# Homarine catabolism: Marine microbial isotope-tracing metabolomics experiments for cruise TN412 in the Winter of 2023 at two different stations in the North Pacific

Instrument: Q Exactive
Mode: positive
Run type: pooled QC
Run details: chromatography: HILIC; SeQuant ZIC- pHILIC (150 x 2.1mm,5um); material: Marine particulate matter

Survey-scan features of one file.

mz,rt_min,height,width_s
97.992,13.78,3.4e5,6
61.040,13.83,2.4e5,47
128.954,13.86,6.5e6,4
234.918,13.86,9.9e5,4
168.946,13.86,5.2e5,4
274.910,13.86,5.0e5,4
296.046,14.31,7.5e5,216
202.922,14.33,2.7e5,117
61.040,14.36,2.9e5,27
141.001,14.38,2.7e5,39
128.954,14.42,2.5e7,4
62.982,14.42,4.7e6,4
118.087,14.42,2.8e6,4
234.918,14.42,2.8e6,4
87.092,14.42,2.7e6,4
168.946,14.42,2.2e6,4
274.910,14.42,1.6e6,4
111.092,14.42,1.1e6,4
75.056,14.42,1.0e6,4
101.071,14.42,9.1e5,4
98.072,14.42,7.9e5,4
97.077,14.42,7.4e5,5
64.017,14.42,6.8e5,4
117.066,14.42,6.8e5,4
117.103,14.42,6.4e5,4
99.056,14.42,5.9e5,4
340.882,14.42,5.5e5,4
103.087,14.42,5.3e5,4
124.087,14.42,5.3e5,4
80.948,14.42,5.1e5,5
85.077,14.42,4.7e5,5
296.918,14.42,4.2e5,4
69.045,14.42,4.0e5,7
114.067,14.42,4.0e5,6
318.900,14.42,3.5e5,6
88.076,14.42,3.2e5,40
102.067,14.42,3.1e5,7
113.071,14.42,3.0e5,7
73.077,14.42,3.0e5,6
109.076,14.42,3.0e5,4
140.082,14.42,2.9e5,5
61.040,14.42,2.8e5,4
116.082,14.42,2.8e5,8
89.072,14.42,2.8e5,4
115.087,14.42,2.7e5,6
95.061,14.42,2.6e5,4
100.087,14.42,2.4e5,7
88.076,14.55,2.6e5,14
276.196,14.58,4.9e5,680
61.040,14.69,2.5e5,15
97.992,14.85,3.7e5,67
139.018,14.86,3.9e5,110
92.037,14.86,3.2e5,4
92.037,14.91,3.6e5,39
164.921,14.93,5.0e5,5
142.939,14.94,4.9e5,5
262.888,14.94,3.1e5,4
61.040,14.96,2.7e5,4
250.988,14.99,8.9e6,379
268.014,14.99,6.6e5,339
265.004,15.02,5.3e5,75
248.022,15.05,6.2e6,15
593.004,15.05,2.3e6,13
707.998,15.05,1.7e6,13
822.992,15.05,8.4e5,13
575.977,15.05,3.4e5,13
766.493,15.05,2.7e5,12
230.995,15.06,2.0e6,14
250.018,15.06,5.5e5,15
365.011,15.06,3.0e5,13
460.983,15.06,2.7e5,10
133.028,15.08,1.2e7,16
363.016,15.08,2.2e6,13
478.010,15.08,2.1e6,13
765.495,15.08,3.2e5,14
650.501,15.08,2.5e5,16
595.000,15.09,4.9e5,13
114.092,15.28,4.7e5,251
137.983,15.56,2.6e5,68
92.037,15.60,3.2e5,21
61.040,15.65,2.8e5,49
142.939,15.84,4.6e5,71
367.094,15.84,3.9e5,72
262.888,15.96,3.5e5,49
61.040,16.00,2.9e5,14
97.992,16.19,3.1e5,37
104.071,16.24,5.6e5,420
98.072,16.33,2.6e5,109
88.076,16.35,2.4e5,88
61.040,16.37,2.9e5,27
97.992,16.45,3.4e5,13
61.040,16.66,2.9e5,20
92.037,16.70,2.9e5,155
133.097,16.79,2.5e5,22
61.040,16.96,3.1e5,12
61.040,17.09,3.4e5,14
88.076,17.17,2.5e5,65
61.040,17.37,3.6e5,9
141.001,17.44,3.4e5,165
98.072,17.44,2.8e5,44
296.046,17.45,7.7e5,330
128.954,17.47,2.8e6,4
164.921,17.47,5.9e5,11
62.982,17.47,4.9e5,4
204.913,17.47,3.2e5,10
234.918,17.47,3.1e5,4
120.024,17.96,2.5e5,26
119.040,18.02,2.7e5,76
119.040,18.13,2.6e5,7
98.072,18.30,2.6e5,36
119.040,18.57,3.1e5,26
88.076,18.58,2.9e5,86
98.072,18.65,2.7e5,17
61.040,18.73,3.9e5,91
119.040,18.88,3.2e5,25
98.072,18.88,2.6e5,54
262.888,19.13,8.0e5,15
257.933,19.15,2.5e6,13
284.870,19.15,3.6e5,16
119.040,19.20,3.3e5,13
175.119,19.54,9.0e5,25
88.076,19.59,2.6e5,27
119.040,19.65,3.8e5,21
95.050,19.75,2.5e5,56
119.040,19.78,3.9e5,10
83.061,20.24,5.0e5,57
98.072,20.50,2.5e5,62
118.087,20.52,3.2e5,113
88.076,20.52,2.7e5,58
95.050,20.57,2.7e5,22
95.050,20.80,2.8e5,10
119.040,20.87,4.5e5,75
95.050,20.98,2.8e5,16
123.041,21.06,2.5e5,18
83.061,21.07,4.6e5,32
95.050,21.20,3.7e5,36
98.072,21.32,2.7e5,45
88.076,21.51,3.1e5,122
128.954,21.67,1.1e6,4
118.087,21.67,4.1e5,32
62.982,21.67,4.0e5,4
75.056,21.67,2.5e5,59
83.061,21.68,3.4e5,14
123.041,21.78,2.4e5,87
118.087,22.03,3.1e5,85
95.050,22.04,4.0e5,25
95.050,22.23,3.9e5,9
95.050,22.44,3.3e5,11
88.076,22.66,2.6e5,5
88.076,22.75,2.8e5,46
123.041,22.77,2.4e5,8
95.050,22.85,4.2e5,23
123.041,22.88,2.7e5,8
143.040,22.99,1.6e6,342
180.003,22.99,3.8e5,60
102.013,23.16,4.2e5,79
178.969,23.16,2.7e5,82
97.992,23.21,7.4e5,204
123.041,23.21,3.4e5,35
60.045,23.25,2.6e5,28
139.018,23.30,4.0e5,477
120.024,23.54,1.1e6,100
119.040,23.66,8.1e5,99
102.013,23.66,4.2e5,28
74.061,23.90,2.6e5,23
74.061,24.04,4.9e5,7
180.964,24.06,4.1e5,41
484.896,24.06,3.2e5,22
74.061,24.12,5.0e5,7
88.076,24.13,3.7e5,44
75.056,24.20,2.6e5,45
232.120,24.24,4.2e5,81
212.074,24.26,3.3e5,33
140.972,24.30,5.2e5,79
75.056,24.30,3.2e5,11
202.922,24.32,3.1e5,16
85.077,24.33,5.1e5,8
60.045,24.48,8.9e5,46
234.077,24.48,2.8e5,32
593.832,24.51,3.4e5,28
130.958,24.53,2.1e6,17
792.295,24.53,3.1e5,5
129.335,24.56,2.6e5,11
86.061,24.57,2.6e5,10
433.883,24.60,2.5e5,18
748.332,24.62,5.9e5,19
665.821,24.63,1.5e6,26
550.838,24.63,9.3e5,9
843.305,24.63,8.0e5,27
274.910,24.65,5.8e7,36
782.776,24.65,1.3e6,29
759.323,24.65,1.1e6,25
687.803,24.65,7.0e5,25
622.859,24.65,4.0e5,28
823.296,24.65,3.9e5,15
709.784,24.65,3.7e5,27
380.875,24.66,1.5e7,33
85.077,24.66,4.8e5,4
623.830,24.68,1.5e6,30
541.820,24.68,8.5e5,20
